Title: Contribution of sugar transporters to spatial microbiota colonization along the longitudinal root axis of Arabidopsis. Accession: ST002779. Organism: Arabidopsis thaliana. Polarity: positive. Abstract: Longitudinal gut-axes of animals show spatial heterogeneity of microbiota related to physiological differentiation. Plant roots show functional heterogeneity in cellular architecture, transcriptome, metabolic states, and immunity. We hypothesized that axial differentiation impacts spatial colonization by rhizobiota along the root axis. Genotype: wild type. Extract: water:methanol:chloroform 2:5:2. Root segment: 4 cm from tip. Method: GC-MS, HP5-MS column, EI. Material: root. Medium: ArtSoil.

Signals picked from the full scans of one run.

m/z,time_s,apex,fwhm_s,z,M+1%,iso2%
167.054,1190,2.2e4,2,-,-,-
239.055,1190,2.2e4,2,1,25,-
277.141,1190,2.0e4,2,-,-,-
433.198,1190,2.0e4,1,1,45,-
83.046,1190,2.0e4,2,-,-,-
359.145,1190,2.0e4,2,-,-,-
83.013,1190,2.0e4,2,-,-,-
375.168,1190,2.0e4,1,-,-,-
77.023,1190,1.9e4,2,-,-,-
161.077,1190,1.9e4,2,-,-,-
102.046,1190,1.9e4,2,-,-,-
467.206,1190,1.9e4,1,1,46,33
481.220,1190,1.8e4,1,1,46,27
154.074,1190,1.8e4,2,-,-,-
455.207,1190,1.8e4,2,1,34,-
234.099,1190,1.7e4,2,-,-,-
118.996,1190,1.6e4,2,-,-,-
61.011,1190,1.6e4,2,-,-,-
381.168,1190,1.6e4,1,-,-,-
132.041,1190,1.5e4,2,-,-,-
85.041,1190,1.5e4,2,-,-,-
182.070,1190,1.4e4,1,-,-,-
125.040,1190,1.4e4,2,-,-,-
263.103,1190,1.4e4,2,-,-,-
378.160,1190,1.3e4,2,-,-,-
393.169,1190,1.3e4,1,-,-,-
343.148,1190,1.3e4,1,-,-,-
116.057,1190,1.3e4,2,-,-,-
270.105,1190,1.3e4,2,-,-,-
368.151,1190,1.2e4,1,-,-,-
114.045,1190,1.2e4,2,-,-,-
67.053,1190,1.2e4,2,-,-,-
87.025,1190,1.2e4,2,-,-,-
290.120,1190,1.1e4,2,-,-,-
449.195,1190,1.1e4,2,-,-,-
287.108,1190,1.1e4,1,-,-,-
310.120,1190,1.1e4,2,2,56,-
565.257,1190,1.0e4,2,1,49,34
376.165,1190,1.0e4,2,-,-,-
301.123,1190,1.0e4,2,-,-,-
